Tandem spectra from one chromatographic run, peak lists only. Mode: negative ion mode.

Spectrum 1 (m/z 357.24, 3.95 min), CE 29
240.88:100 242.06:6

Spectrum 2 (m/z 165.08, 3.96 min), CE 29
148.80:100 136.94:35 132.99:32 164.98:32 120.93:29 92.78:25 100.87:24 147.03:23 136.14:19 149.92:18 74.82:11 73.88:11 86.92:10 134.07:10

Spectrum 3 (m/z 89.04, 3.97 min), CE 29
88.71:100 70.96:1

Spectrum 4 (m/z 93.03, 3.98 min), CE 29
92.80:100 73.06:1 59.05:1 64.92:1

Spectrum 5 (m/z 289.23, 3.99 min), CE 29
245.14:100 246.18:16

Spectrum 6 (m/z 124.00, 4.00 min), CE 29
61.77:100 123.83:80 79.73:72 104.92:40 91.89:16 79.12:10 105.78:8 92.72:8 103.89:6 90.90:4 97.04:4

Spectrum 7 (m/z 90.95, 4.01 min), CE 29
90.73:100 89.80:9

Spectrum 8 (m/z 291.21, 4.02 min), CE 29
273.12:100 229.13:54 245.07:20 274.06:19 230.18:10 227.10:8 255.18:7

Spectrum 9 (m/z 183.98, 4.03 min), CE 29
165.85:100 88.76:63 164.82:55 138.98:48 120.04:31 146.94:30 141.03:27 123.78:24 120.99:22 145.18:22 146.01:18 90.00:18 68.82:16 122.78:15

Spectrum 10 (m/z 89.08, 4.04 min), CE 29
88.74:100 70.91:1 73.96:1

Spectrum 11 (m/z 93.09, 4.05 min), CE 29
92.81:100 76.88:1 74.88:1

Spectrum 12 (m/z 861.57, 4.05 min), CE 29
817.07:100 828.92:85 835.28:72 848.04:64 837.67:40 838.52:38 441.17:29 638.62:29 595.30:27 829.61:27 516.39:25 817.93:24 825.50:23 833.76:22

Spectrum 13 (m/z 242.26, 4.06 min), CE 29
225.04:100 181.14:62 226.17:13 182.18:7

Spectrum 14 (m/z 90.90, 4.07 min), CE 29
90.89:100 90.17:42

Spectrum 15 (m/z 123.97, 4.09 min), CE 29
61.74:100 79.55:88 123.82:87 104.91:34 103.78:16 61.03:14 90.76:10 105.90:7 59.93:5 91.76:5

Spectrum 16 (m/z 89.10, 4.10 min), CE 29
88.70:100 74.90:1

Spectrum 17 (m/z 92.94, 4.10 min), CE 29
92.76:100 73.91:1

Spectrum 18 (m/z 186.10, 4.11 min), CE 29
167.04:100 167.95:61 147.86:49 147.02:49 165.90:46 124.03:44 124.96:41 141.02:37 92.82:30 155.03:29 91.90:27 90.79:25 149.01:19 116.78:16

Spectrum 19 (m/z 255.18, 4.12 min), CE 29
255.26:100 211.05:32 237.21:30 235.84:15 238.37:15 209.04:11 210.06:6 240.75:6 196.92:5 212.29:5 249.03:4 192.97:4 222.96:4 222.08:3

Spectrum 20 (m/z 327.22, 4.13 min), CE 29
170.94:100 291.20:42 229.01:34 309.25:25 201.08:17 211.20:15 239.15:10 220.97:10 172.00:7 209.21:7 292.21:6 310.33:5 230.06:5 247.03:5

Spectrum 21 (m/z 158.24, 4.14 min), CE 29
158.05:100 157.07:4

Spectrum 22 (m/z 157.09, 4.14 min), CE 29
138.18:100 139.05:34 97.07:24 58.93:20 70.93:18 112.12:10

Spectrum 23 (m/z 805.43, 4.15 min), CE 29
773.40:100 774.49:25

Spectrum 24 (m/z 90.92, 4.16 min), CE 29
90.70:100 75.99:1 58.90:1 71.00:1 72.00:1

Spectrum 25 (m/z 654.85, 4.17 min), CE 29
327.23:100

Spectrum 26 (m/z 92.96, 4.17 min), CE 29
92.68:100 72.94:1 58.93:1

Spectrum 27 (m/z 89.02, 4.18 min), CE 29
88.74:100 87.72:8

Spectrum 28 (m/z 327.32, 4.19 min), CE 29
228.99:100 170.93:91 291.25:82 211.04:45 309.30:36 239.10:21 221.11:17 292.32:16 209.12:14 230.05:13 201.12:10 273.08:8 172.01:8 247.18:7

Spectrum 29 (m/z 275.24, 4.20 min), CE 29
109.00:100 231.05:73 229.09:71 257.09:51 230.05:21 232.29:20 255.07:12 275.11:12 212.72:9 241.99:7 238.41:7 211.04:7 153.23:7 179.15:6

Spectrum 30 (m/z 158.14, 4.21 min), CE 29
158.05:100 157.00:15

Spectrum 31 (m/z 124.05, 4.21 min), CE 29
61.74:100 123.79:69 79.63:50 104.96:27 90.84:15 91.80:14 104.06:14 105.81:8 92.97:6

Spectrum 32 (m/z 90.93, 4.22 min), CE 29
90.71:100 89.10:1 72.92:1

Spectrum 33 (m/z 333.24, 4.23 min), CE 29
315.19:100 271.15:74 287.13:57 201.05:28 316.18:26 219.01:25 246.09:19 289.27:18 269.15:18 272.05:18 288.21:13 290.23:11 274.23:7 199.02:6

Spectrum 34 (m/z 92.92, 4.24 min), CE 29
92.68:100 72.92:1 62.02:1 89.07:1

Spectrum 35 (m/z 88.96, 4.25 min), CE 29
88.78:100 60.99:1

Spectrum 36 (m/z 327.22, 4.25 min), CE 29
171.05:100 309.18:69 291.31:37 201.12:31 229.03:23 308.31:18 213.07:11 211.04:10 273.23:10 310.20:9 172.11:8 292.39:7 183.05:5 239.05:5

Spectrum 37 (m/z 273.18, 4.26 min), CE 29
228.97:100 254.98:54 230.06:18 256.18:11

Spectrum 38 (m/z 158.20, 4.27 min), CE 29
158.00:100 157.26:27

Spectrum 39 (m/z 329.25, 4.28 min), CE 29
311.23:100 183.04:45 312.29:19 293.13:11 195.04:10 184.17:5 310.39:5 213.06:5

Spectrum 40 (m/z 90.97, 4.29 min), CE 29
90.83:100 59.92:1 70.93:1

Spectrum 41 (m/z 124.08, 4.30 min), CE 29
61.75:100 123.76:72 79.23:46 79.83:43 104.96:30 103.85:15 90.80:11 92.84:8 91.88:8 105.95:5 59.71:5

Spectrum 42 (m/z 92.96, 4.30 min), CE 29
92.74:100 72.88:1 90.00:1

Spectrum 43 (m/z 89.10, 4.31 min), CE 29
88.69:100 87.74:6

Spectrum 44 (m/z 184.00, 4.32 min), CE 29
166.05:100 88.73:95 164.99:87 138.99:58 145.89:52 140.89:34 146.92:30 120.90:29 122.95:26 155.03:22 123.92:22 154.02:22 140.07:21 91.79:21

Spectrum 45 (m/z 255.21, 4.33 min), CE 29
255.26:100 211.05:23 237.15:17 236.52:16 237.96:13 192.07:10 193.26:10 228.00:9 182.10:7 161.04:7 134.73:7 225.07:6 209.66:5 211.97:5

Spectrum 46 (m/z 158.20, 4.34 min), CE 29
158.09:100 157.08:21

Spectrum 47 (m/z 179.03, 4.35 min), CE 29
160.76:100 142.90:66 88.67:39 118.79:38 134.22:13 130.88:13 134.95:13 106.72:12 86.70:9 149.03:8 179.00:7 112.79:7 100.77:6 132.92:5

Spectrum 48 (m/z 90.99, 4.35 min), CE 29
90.82:100 88.96:1 72.88:1 74.90:1

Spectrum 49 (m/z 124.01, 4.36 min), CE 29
61.74:100 79.72:71 123.88:59 104.89:34 90.74:12 78.97:10 91.79:9 103.82:7 59.79:5

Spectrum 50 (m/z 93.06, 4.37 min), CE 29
92.82:100 60.90:1

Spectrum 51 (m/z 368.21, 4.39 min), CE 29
171.02:100 329.23:85 350.22:79 236.18:62 308.27:50 349.38:39 267.14:34 334.26:18 330.21:17 341.18:16 252.00:15 323.26:15 335.19:15 331.30:14

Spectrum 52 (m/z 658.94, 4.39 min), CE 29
329.22:100

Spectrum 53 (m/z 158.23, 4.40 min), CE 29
158.08:100 113.06:1 139.00:1

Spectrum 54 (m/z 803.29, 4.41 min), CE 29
771.30:100 772.36:6

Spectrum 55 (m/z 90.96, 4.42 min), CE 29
90.82:100 88.03:1

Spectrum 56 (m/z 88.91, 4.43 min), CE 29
88.76:100 87.74:8

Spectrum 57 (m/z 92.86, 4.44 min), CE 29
92.78:100 72.94:1 73.95:1

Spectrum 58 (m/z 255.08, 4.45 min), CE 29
255.32:100 237.12:46 239.09:30 210.88:27 227.22:22 194.99:17 210.01:17 212.28:10 140.00:7 234.40:6 191.86:5 236.01:5 208.04:4 193.17:4

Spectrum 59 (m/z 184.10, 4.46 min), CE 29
165.95:100 164.81:76 88.90:66 138.83:46 140.94:36 120.90:33 146.06:31 146.93:27 154.85:23 134.11:20 139.82:20 155.84:19 89.92:18 115.86:16

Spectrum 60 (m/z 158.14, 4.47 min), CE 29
158.05:100 111.92:1

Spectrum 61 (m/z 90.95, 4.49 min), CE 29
90.77:100 71.97:1 74.90:1

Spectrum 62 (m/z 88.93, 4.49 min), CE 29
88.76:100 86.90:1

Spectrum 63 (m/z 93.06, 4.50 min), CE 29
92.75:100 71.90:1 61.89:1

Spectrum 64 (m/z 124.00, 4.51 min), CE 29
61.72:100 79.60:61 123.82:50 104.97:28 103.87:14 90.84:9 92.87:5 91.86:5

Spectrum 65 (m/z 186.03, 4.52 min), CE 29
166.93:100 168.05:42 146.89:41 124.02:36 147.95:36 124.94:35 165.95:33 91.79:29 140.94:29 90.88:21 116.92:21 134.93:17 145.91:16 148.88:16

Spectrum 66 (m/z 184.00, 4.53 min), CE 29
165.83:100 164.89:57 88.91:47 138.91:39 147.07:30 120.94:30 89.88:20 145.94:19 154.01:19 123.97:15 114.87:14 131.99:14 144.95:13 152.89:11

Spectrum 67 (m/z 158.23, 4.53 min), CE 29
158.08:100 114.86:2 111.80:1

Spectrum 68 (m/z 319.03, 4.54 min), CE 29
221.00:100 177.06:85 233.03:41 179.02:11 222.17:8 178.14:7 275.21:7 235.22:5 161.01:5 189.13:5 301.18:4

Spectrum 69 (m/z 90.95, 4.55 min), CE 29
90.72:100 59.95:1 60.89:1

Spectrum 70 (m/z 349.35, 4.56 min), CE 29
331.14:100 332.28:19 313.17:10 287.13:9 251.10:6

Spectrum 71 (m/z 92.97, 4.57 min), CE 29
92.74:100 91.73:4

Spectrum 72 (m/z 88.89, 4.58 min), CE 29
88.74:100 87.74:9

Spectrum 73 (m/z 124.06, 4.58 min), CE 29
79.56:100 61.74:100 123.87:83 104.90:32 91.84:17 92.87:12 103.92:10 90.79:10 105.81:4

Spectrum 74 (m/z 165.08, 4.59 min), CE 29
136.85:100 132.85:86 148.93:79 92.87:71 164.99:63 120.83:61 133.88:58 100.83:42 135.83:33 146.79:32 101.83:32 74.68:25 86.78:22 73.70:21

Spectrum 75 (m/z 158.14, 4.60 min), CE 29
158.07:100 112.85:2 114.69:1 111.84:1 138.91:1

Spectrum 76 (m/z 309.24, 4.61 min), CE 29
291.19:100 170.97:8

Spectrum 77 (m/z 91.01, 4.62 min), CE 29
90.76:100 58.91:1 71.88:1

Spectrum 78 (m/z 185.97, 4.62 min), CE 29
166.95:100 123.83:52 167.90:46 165.87:37 148.00:36 124.96:34 140.93:30 146.97:29 91.75:28 122.79:21 90.88:21 154.91:15 92.73:15 185.99:12

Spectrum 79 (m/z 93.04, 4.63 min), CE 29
92.71:100 72.89:1

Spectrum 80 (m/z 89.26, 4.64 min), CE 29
70.92:100

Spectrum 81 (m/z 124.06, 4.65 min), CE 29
61.71:100 79.68:54 123.87:50 104.82:23 90.74:10 91.84:9 103.87:9 92.82:7 105.80:5

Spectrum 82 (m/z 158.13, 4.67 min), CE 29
157.99:100 114.61:1 111.81:1

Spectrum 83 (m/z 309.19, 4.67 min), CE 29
291.09:100 211.14:13

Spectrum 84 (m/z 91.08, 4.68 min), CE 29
90.75:100 70.93:1 72.88:1

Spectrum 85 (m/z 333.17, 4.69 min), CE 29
263.26:100 289.15:76 271.19:65 315.18:54 217.20:47 219.26:38 287.27:34 261.26:30 314.21:28 245.08:27 288.22:26 264.30:21 290.16:17 272.26:16

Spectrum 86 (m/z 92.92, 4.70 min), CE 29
92.75:100 72.89:1 73.89:1 59.97:1 61.92:1

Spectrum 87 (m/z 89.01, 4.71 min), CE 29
88.73:100 74.99:1

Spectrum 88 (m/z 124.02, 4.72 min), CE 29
61.71:100 123.86:74 79.81:36 79.11:24 90.74:23 104.91:20 103.84:9 105.70:7 92.96:6

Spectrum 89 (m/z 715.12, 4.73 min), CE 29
671.16:100

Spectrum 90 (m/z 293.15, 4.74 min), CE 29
236.13:100 221.21:31

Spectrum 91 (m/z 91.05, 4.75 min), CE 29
90.74:100 70.89:1 72.89:1 71.96:1

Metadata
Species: Nicotiana tabacum
Method: LC-MS negative ion mode, Thermo LTQ
Material: leaf
Strain: White Burley
Study: M-CMV infected Nicotiana tabacum
